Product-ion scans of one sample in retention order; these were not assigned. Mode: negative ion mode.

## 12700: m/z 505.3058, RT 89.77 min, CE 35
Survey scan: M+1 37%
M/Z | rel_int
---: | ---:
307.2944 | 1000
459.3093 | 48

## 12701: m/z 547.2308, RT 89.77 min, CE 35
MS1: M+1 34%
M/Z | rel_int
---: | ---:
174.9722 | 384
222.0942 | 258
267.2513 | 98
313.1304 | 182
339.2087 | 161
341.2813 | 95
355.2574 | 95
356.9833 | 147
359.2692 | 104
371.3735 | 106
398.9955 | 154
411.0780 | 120
417.0543 | 1000
418.2719 | 116
431.8893 | 221
500.8738 | 130
501.5052 | 154
511.2856 | 101
513.3500 | 105
527.5128 | 107
528.3111 | 93
529.2773 | 312

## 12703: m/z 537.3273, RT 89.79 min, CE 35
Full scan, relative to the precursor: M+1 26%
M/Z | rel_int
---: | ---:
236.1893 | 34
253.0912 | 64
255.2463 | 97
256.1966 | 268
492.1290 | 1000
520.2551 | 54

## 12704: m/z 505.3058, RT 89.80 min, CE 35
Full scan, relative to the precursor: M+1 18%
M/Z | rel_int
---: | ---:
255.3035 | 36
307.3080 | 1000

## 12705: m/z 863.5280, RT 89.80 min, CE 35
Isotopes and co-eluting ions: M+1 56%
M/Z | rel_int
---: | ---:
381.3605 | 103
551.3365 | 893
593.2935 | 249
625.1777 | 260
679.5332 | 518
693.4703 | 597
801.2707 | 285
817.8467 | 715
818.8727 | 901
820.8676 | 385
827.2407 | 429
845.2552 | 958
847.4676 | 1000

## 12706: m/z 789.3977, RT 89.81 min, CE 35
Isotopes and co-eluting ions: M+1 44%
M/Z | rel_int
---: | ---:
233.0673 | 293
281.8371 | 422
295.1264 | 258
298.2457 | 252
301.0912 | 351
312.3898 | 380
361.4060 | 606
373.4478 | 416
382.2195 | 244
418.1713 | 414
465.2853 | 244
597.2936 | 357
629.0932 | 247
729.2557 | 266
737.4692 | 485
743.4041 | 280
745.1714 | 670
747.6131 | 1000
761.6871 | 302
763.8116 | 721
772.8903 | 649
776.4007 | 466

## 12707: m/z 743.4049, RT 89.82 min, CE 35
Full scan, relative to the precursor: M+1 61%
M/Z | rel_int
---: | ---:
311.1909 | 475
335.1104 | 155
355.1971 | 511
412.3032 | 865
487.3329 | 597
516.8350 | 289
541.6990 | 454
547.3724 | 176
548.3889 | 778
569.5265 | 165
575.0089 | 540
619.2010 | 175
633.5897 | 573
665.2623 | 676
681.6319 | 197
685.3021 | 231
697.6074 | 1000
699.5395 | 415
707.5275 | 885
725.2874 | 347
730.9175 | 307
740.7480 | 432

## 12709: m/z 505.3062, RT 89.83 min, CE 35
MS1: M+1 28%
M/Z | rel_int
---: | ---:
307.3108 | 1000

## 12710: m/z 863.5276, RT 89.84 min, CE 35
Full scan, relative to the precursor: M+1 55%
M/Z | rel_int
---: | ---:
323.0508 | 265
483.2402 | 707
493.1134 | 546
507.1011 | 245
573.5963 | 215
610.5678 | 256
611.2290 | 487
660.5694 | 372
667.5023 | 533
707.4804 | 118
730.5685 | 292
749.0627 | 89
760.9092 | 198
773.8194 | 196
803.4838 | 239
814.1774 | 169
817.5492 | 874
819.8680 | 757
832.0325 | 224
845.4175 | 1000
846.8004 | 196
852.2031 | 400

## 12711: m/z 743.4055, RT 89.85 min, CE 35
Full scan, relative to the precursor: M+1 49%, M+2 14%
M/Z | rel_int
---: | ---:
281.0665 | 112
285.1681 | 240
295.3152 | 567
411.4944 | 300
413.6714 | 214
517.7219 | 250
539.4744 | 248
595.4052 | 159
601.2001 | 183
610.4523 | 341
629.1292 | 211
648.0192 | 329
653.4542 | 136
657.0650 | 264
689.8168 | 920
693.7244 | 499
697.0948 | 774
699.4412 | 612
705.5022 | 133
715.8035 | 264
725.5236 | 1000
726.6971 | 212

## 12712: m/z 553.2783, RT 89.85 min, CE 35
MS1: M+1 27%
M/Z | rel_int
---: | ---:
180.9886 | 1000
207.0419 | 67
223.2619 | 113
299.1658 | 185
347.8892 | 157
365.3240 | 177
371.1339 | 76
424.8340 | 134
457.0795 | 115
465.2016 | 500
473.3716 | 187
477.4083 | 223
481.3235 | 149
493.3076 | 132
499.2256 | 53
507.4045 | 84
508.2989 | 51
509.6862 | 380
511.4370 | 111
515.4728 | 67
535.5667 | 398
537.4954 | 151

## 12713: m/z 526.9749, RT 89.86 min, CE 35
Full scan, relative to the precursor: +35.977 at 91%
M/Z | rel_int
---: | ---:
177.1656 | 32
293.3110 | 33
323.9426 | 30
407.1702 | 47
419.7073 | 47
443.0763 | 988
445.0845 | 80
463.0287 | 582
466.0867 | 194
467.0562 | 73
479.6940 | 32
482.5584 | 74
483.3957 | 69
491.5396 | 50
495.4489 | 47
497.9993 | 48
509.2285 | 1000
509.9999 | 39
511.0816 | 78
512.2476 | 56

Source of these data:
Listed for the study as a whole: Petroselinum crispum, blank sample
Instrument: LTQ-FT (Thermo Fisher Scientific)
Sample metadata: tissue: root; cultivar: Paramount; treatment: cultivation shelf grown, 15N labeled; organism: Petroselinum crispum
Dataset: LC-MS analysis of parsley
